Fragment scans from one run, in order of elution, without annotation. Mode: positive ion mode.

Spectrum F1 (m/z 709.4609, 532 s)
<pre>
• 195.128 9
• 337.109 10
• 365.132 100
• 366.137 25
• 706.383 13
• 706.456 11
• 707.397 25
• 707.459 12
• 707.507 13
• 709.461 90
</pre>

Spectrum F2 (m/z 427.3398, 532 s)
<pre>
• 105.076 6
• 108.091 6
• 145.096 11
• 149.134 12
• 157.106 11
• 199.149 8
• 227.192 7
• 242.204 6
• 324.283 6
• 427.333 100
</pre>

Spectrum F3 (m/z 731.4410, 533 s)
<pre>
• 221.102 6
• 227.139 5
• 235.137 5
• 277.222 5
• 337.106 5
• 499.341 5
• 554.441 13
• 728.535 5
• 729.489 7
• 731.444 100
</pre>

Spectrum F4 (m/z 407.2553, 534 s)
<pre>
• 85.102 7
• 118.991 10
• 137.000 100
• 149.045 7
• 155.017 8
• 164.997 27
• 165.057 9
• 183.009 10
• 184.079 8
• 283.267 8
</pre>

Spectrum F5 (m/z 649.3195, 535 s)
<pre>
• 267.012 2
• 309.279 10
• 313.017 2
• 331.030 3
• 337.104 100
• 338.107 15
• 549.261 2
• 595.268 3
• 647.445 3
• 649.317 9
</pre>

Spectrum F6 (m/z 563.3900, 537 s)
<pre>
• 81.067 6
• 165.087 15
• 207.099 24
• 207.134 100
• 249.149 11
• 251.127 29
• 267.156 11
• 309.278 61
• 310.279 10
• 337.108 8
</pre>

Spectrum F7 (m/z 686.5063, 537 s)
<pre>
• 115.077 70
• 117.092 82
• 133.082 38
• 139.112 44
• 175.134 100
• 233.172 65
• 234.176 38
• 291.208 57
• 349.054 47
• 447.289 35
</pre>

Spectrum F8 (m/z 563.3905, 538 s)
<pre>
• 207.100 34
• 207.133 100
• 227.123 8
• 249.142 15
• 251.124 20
• 267.155 13
• 309.276 46
• 310.276 12
• 561.397 9
• 563.385 11
</pre>

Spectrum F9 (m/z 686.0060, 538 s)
<pre>
• 117.092 88
• 133.085 33
• 173.118 32
• 175.132 100
• 233.177 61
• 331.252 34
• 345.190 33
• 351.076 31
• 367.270 32
• 389.252 49
</pre>

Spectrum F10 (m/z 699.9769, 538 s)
<pre>
• 117.093 27
• 175.132 35
• 186.122 47
• 291.214 44
• 367.063 27
• 423.129 29
• 447.287 56
• 479.188 53
• 679.446 27
• 699.983 100
</pre>

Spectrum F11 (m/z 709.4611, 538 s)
<pre>
• 295.229 5
• 337.107 10
• 357.253 6
• 365.135 100
• 366.139 14
• 652.324 6
• 706.380 9
• 707.393 65
• 707.471 6
• 709.464 54
</pre>

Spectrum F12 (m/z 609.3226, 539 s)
<pre>
• 309.276 41
• 310.280 10
• 327.225 100
• 328.228 24
• 395.363 29
• 413.381 15
• 479.258 13
• 553.264 25
• 554.277 7
• 609.323 73
</pre>

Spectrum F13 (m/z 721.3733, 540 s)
<pre>
• 133.102 7
• 315.032 7
• 337.106 10
• 540.473 7
• 593.316 10
• 718.442 9
• 719.365 13
• 719.471 8
• 719.506 7
• 721.376 100
</pre>

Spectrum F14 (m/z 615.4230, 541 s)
<pre>
• 111.118 7
• 221.082 7
• 229.156 6
• 257.032 9
• 337.104 12
• 611.364 6
• 613.377 11
• 613.431 14
• 613.642 6
• 615.424 100
</pre>

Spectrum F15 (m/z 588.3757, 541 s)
<pre>
• 165.018 4
• 190.997 17
• 209.007 36
• 237.002 100
• 238.006 10
• 239.008 4
• 255.013 83
• 256.015 10
• 257.015 2
• 311.073 18
</pre>

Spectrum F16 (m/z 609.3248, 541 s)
<pre>
• 327.227 100
• 328.227 21
• 395.364 15
• 396.378 14
• 413.373 16
• 479.255 36
• 507.255 14
• 508.258 15
• 553.252 16
• 609.325 64
</pre>

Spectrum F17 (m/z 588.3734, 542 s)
<pre>
• 133.105 3
• 165.017 12
• 190.997 16
• 192.003 3
• 209.006 35
• 237.002 100
• 238.002 5
• 255.013 52
• 256.016 5
• 311.075 8
</pre>

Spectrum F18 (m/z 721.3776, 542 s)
<pre>
• 337.102 17
• 338.108 7
• 367.149 12
• 591.305 6
• 593.320 6
• 665.312 9
• 717.456 9
• 719.406 8
• 719.480 9
• 721.377 100
</pre>

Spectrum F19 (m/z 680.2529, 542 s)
<pre>
• 151.111 2
• 158.128 2
• 199.133 3
• 337.104 50
• 338.111 7
• 365.136 100
• 366.138 24
• 367.142 3
• 384.692 2
• 678.471 3
</pre>

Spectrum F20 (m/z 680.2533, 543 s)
<pre>
• 133.086 2
• 163.075 2
• 199.128 2
• 337.104 44
• 338.107 7
• 339.109 2
• 365.134 100
• 366.139 20
• 367.143 3
• 677.446 2
</pre>

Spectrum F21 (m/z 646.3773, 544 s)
<pre>
• 221.014 25
• 249.002 33
• 267.013 100
• 268.019 23
• 313.018 52
• 337.101 50
• 365.134 84
• 643.389 83
• 643.468 17
• 644.385 35
</pre>

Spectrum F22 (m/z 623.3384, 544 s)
<pre>
• 149.133 12
• 189.163 18
• 279.059 16
• 313.234 19
• 337.101 36
• 357.259 16
• 567.292 16
• 620.442 12
• 621.415 100
• 623.344 97
</pre>

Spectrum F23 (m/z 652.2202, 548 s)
<pre>
• 204.987 3
• 207.004 7
• 278.988 19
• 279.999 2
• 296.999 7
• 335.051 3
• 337.102 100
• 338.106 24
• 353.059 2
• 649.435 2
</pre>

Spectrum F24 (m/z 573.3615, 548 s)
<pre>
• 165.018 18
• 183.028 22
• 211.027 22
• 239.018 12
• 257.030 100
• 258.030 16
• 261.108 10
• 337.100 15
• 365.134 7
• 571.398 13
</pre>

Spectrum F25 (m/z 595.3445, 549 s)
<pre>
• 139.111 2
• 211.029 2
• 257.026 2
• 258.032 3
• 259.033 2
• 465.209 4
• 483.217 2
• 539.284 16
• 540.287 5
• 595.343 100
</pre>

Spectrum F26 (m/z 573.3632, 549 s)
<pre>
• 165.017 10
• 167.031 9
• 183.028 19
• 193.015 5
• 211.023 17
• 239.015 23
• 257.028 100
• 258.031 10
• 337.103 5
• 365.134 11
</pre>

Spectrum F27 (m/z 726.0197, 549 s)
<pre>
• 117.093 100
• 175.133 72
• 186.125 45
• 233.177 74
• 234.180 23
• 244.171 22
• 251.182 27
• 447.294 29
• 553.425 21
• 723.472 31
</pre>

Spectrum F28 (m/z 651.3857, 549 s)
<pre>
• 207.004 5
• 232.985 4
• 278.991 30
• 279.989 4
• 297.002 8
• 335.053 8
• 337.104 100
• 338.105 19
• 339.112 4
• 465.196 3
</pre>

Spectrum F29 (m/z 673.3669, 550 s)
<pre>
• 163.075 7
• 279.126 9
• 407.206 47
• 408.205 19
• 409.206 7
• 431.100 7
• 543.231 12
• 617.309 15
• 618.302 7
• 673.367 100
</pre>

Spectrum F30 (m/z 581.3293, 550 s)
<pre>
• 221.060 8
• 276.059 8
• 305.134 11
• 337.101 9
• 365.134 7
• 407.213 10
• 451.192 11
• 479.260 28
• 507.247 9
• 581.329 100
</pre>

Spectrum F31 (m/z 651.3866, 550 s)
<pre>
• 207.006 7
• 232.980 8
• 278.988 44
• 279.994 8
• 335.054 11
• 337.064 4
• 337.103 100
• 338.107 22
• 353.064 8
• 409.126 11
</pre>

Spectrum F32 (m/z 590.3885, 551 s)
<pre>
• 165.018 15
• 209.008 64
• 211.019 16
• 227.019 14
• 237.000 29
• 239.015 13
• 255.012 31
• 257.027 100
• 258.033 11
• 537.265 15
</pre>

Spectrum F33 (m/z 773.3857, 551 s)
<pre>
• 184.074 7
• 259.204 11
• 295.227 8
• 365.124 7
• 527.238 9
• 717.321 10
• 769.600 9
• 770.582 9
• 770.641 7
• 773.382 100
</pre>

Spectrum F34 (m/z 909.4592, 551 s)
<pre>
• 261.127 11
• 593.328 23
• 594.334 14
• 595.344 100
• 596.340 23
• 597.345 14
• 674.365 16
• 906.586 13
• 906.646 13
• 907.592 12
</pre>

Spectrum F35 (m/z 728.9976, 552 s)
<pre>
• 117.091 48
• 175.135 52
• 186.124 31
• 215.145 25
• 233.171 32
• 447.292 37
• 505.329 23
• 563.379 19
• 621.415 23
• 728.999 100
</pre>

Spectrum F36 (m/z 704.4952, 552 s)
<pre>
• 175.133 17
• 233.177 16
• 365.135 72
• 369.082 17
• 540.460 68
• 541.464 24
• 542.442 100
• 543.444 39
• 701.431 15
• 702.516 34
</pre>

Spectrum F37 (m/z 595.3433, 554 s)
<pre>
• 111.116 9
• 139.114 14
• 199.129 11
• 257.025 9
• 319.219 9
• 520.263 9
• 537.266 23
• 539.277 18
• 593.320 50
• 595.346 100
</pre>

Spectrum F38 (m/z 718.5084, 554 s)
<pre>
• 159.138 16
• 175.134 44
• 176.136 13
• 233.177 18
• 389.252 25
• 556.459 100
• 557.459 21
• 563.381 12
• 671.448 20
• 701.490 21
</pre>

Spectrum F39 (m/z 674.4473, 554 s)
<pre>
• 251.126 24
• 277.068 31
• 305.068 100
• 323.076 88
• 333.137 25
• 337.103 48
• 351.134 26
• 379.137 50
• 407.211 37
• 435.199 41
</pre>

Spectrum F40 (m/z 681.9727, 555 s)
<pre>
• 87.044 4
• 203.130 4
• 279.180 6
• 327.147 4
• 337.105 30
• 338.107 6
• 365.135 50
• 366.138 16
• 679.400 100
• 680.403 60
</pre>

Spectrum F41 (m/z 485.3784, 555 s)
<pre>
• 133.098 11
• 149.134 8
• 161.148 8
• 195.139 8
• 217.199 8
• 277.135 9
• 357.278 9
• 448.373 9
• 483.370 18
• 485.374 100
</pre>

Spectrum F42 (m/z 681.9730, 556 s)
<pre>
• 215.021 9
• 271.079 14
• 337.102 37
• 365.136 67
• 366.144 13
• 401.214 12
• 509.397 11
• 662.602 11
• 679.402 100
• 680.404 55
</pre>

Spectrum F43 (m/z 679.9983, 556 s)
<pre>
• 203.125 10
• 337.103 45
• 338.105 8
• 345.151 7
• 365.134 100
• 366.133 12
• 367.141 10
• 401.224 7
• 677.387 10
• 677.462 5
</pre>

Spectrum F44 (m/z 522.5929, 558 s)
<pre>
• 89.060 9
• 133.096 7
• 148.117 7
• 159.112 7
• 164.113 8
• 199.093 6
• 321.238 7
• 324.312 7
• 457.309 7
• 522.594 100
</pre>

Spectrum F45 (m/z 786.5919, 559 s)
<pre>
• 184.074 57
• 311.291 100
• 312.293 18
• 338.103 11
• 397.244 10
• 398.384 10
• 445.231 14
• 445.308 11
• 783.542 15
• 783.878 14
</pre>

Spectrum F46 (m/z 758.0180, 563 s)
<pre>
• 175.132 40
• 331.225 51
• 389.250 34
• 560.495 48
• 563.372 50
• 722.549 51
• 755.041 35
• 755.421 35
• 755.559 43
• 758.018 100
</pre>

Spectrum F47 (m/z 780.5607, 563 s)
<pre>
• 115.076 11
• 117.091 13
• 184.072 100
• 185.077 11
• 189.105 11
• 215.127 30
• 216.920 12
• 309.277 17
• 777.395 17
• 780.570 18
</pre>

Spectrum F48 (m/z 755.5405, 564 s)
<pre>
• 117.091 64
• 175.134 100
• 186.123 43
• 233.173 85
• 291.219 42
• 349.255 26
• 447.291 36
• 563.375 25
• 621.417 25
• 755.544 33
</pre>

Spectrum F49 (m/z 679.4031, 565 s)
<pre>
• 337.104 50
• 338.108 10
• 365.134 100
• 366.138 10
• 549.273 11
• 662.593 10
• 676.497 11
• 677.391 32
• 677.463 18
• 679.408 64
</pre>

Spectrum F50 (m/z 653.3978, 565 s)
<pre>
• 133.089 9
• 307.276 8
• 311.293 98
• 312.295 36
• 337.104 100
• 339.097 8
• 585.411 49
• 586.407 8
• 650.516 14
• 651.481 20
</pre>

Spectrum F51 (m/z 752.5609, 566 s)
<pre>
• 117.090 47
• 157.122 36
• 175.132 78
• 186.123 27
• 233.174 100
• 291.213 32
• 389.252 33
• 407.299 27
• 505.331 28
• 752.551 24
</pre>

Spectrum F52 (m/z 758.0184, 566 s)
<pre>
• 117.092 18
• 175.131 29
• 233.175 18
• 291.220 13
• 389.252 24
• 447.291 26
• 560.501 15
• 680.466 14
• 755.535 19
• 758.017 100
</pre>

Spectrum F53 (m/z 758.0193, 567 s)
<pre>
• 117.091 21
• 175.133 28
• 186.124 19
• 389.250 20
• 447.289 16
• 505.333 18
• 621.413 20
• 755.041 16
• 755.538 16
• 758.019 100
</pre>

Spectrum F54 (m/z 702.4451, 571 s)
<pre>
• 295.013 37
• 313.017 81
• 314.025 11
• 329.014 11
• 351.068 12
• 369.081 100
• 425.141 55
• 426.146 15
• 481.204 30
• 611.336 12
</pre>

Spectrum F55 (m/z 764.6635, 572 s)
<pre>
• 133.084 12
• 167.108 11
• 178.093 11
• 203.045 10
• 283.262 100
• 295.202 10
• 337.101 13
• 365.136 13
• 451.356 10
• 584.487 15
</pre>

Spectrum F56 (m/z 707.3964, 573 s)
<pre>
• 296.014 3
• 365.135 9
• 366.136 3
• 505.277 4
• 577.260 5
• 595.269 4
• 651.339 21
• 652.343 3
• 705.376 5
• 707.397 100
</pre>

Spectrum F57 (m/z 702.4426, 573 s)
<pre>
• 223.023 17
• 249.002 25
• 267.014 13
• 295.007 100
• 296.013 13
• 313.018 80
• 314.019 14
• 369.081 37
• 370.081 8
• 425.143 24
</pre>

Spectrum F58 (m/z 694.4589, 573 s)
<pre>
• 145.105 20
• 323.085 13
• 337.107 15
• 421.257 13
• 437.213 35
• 481.262 13
• 505.351 17
• 594.338 11
• 692.505 11
• 694.463 100
</pre>

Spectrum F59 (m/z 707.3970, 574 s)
<pre>
• 296.012 4
• 365.135 29
• 366.140 10
• 577.255 7
• 595.263 5
• 649.336 5
• 651.335 20
• 705.374 9
• 705.495 7
• 707.395 100
</pre>

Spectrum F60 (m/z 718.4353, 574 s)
<pre>
• 264.997 51
• 283.007 47
• 295.151 50
• 311.003 57
• 321.055 61
• 329.017 46
• 339.071 63
• 423.198 100
• 497.274 44
• 525.269 75
</pre>

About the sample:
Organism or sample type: Homo sapiens
Mass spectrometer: maXis
Study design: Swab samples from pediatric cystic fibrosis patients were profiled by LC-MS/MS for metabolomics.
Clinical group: pediatric cystic fibrosis
Method: maXis LC-MS/MS
Data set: Pediatric CF samples
Repository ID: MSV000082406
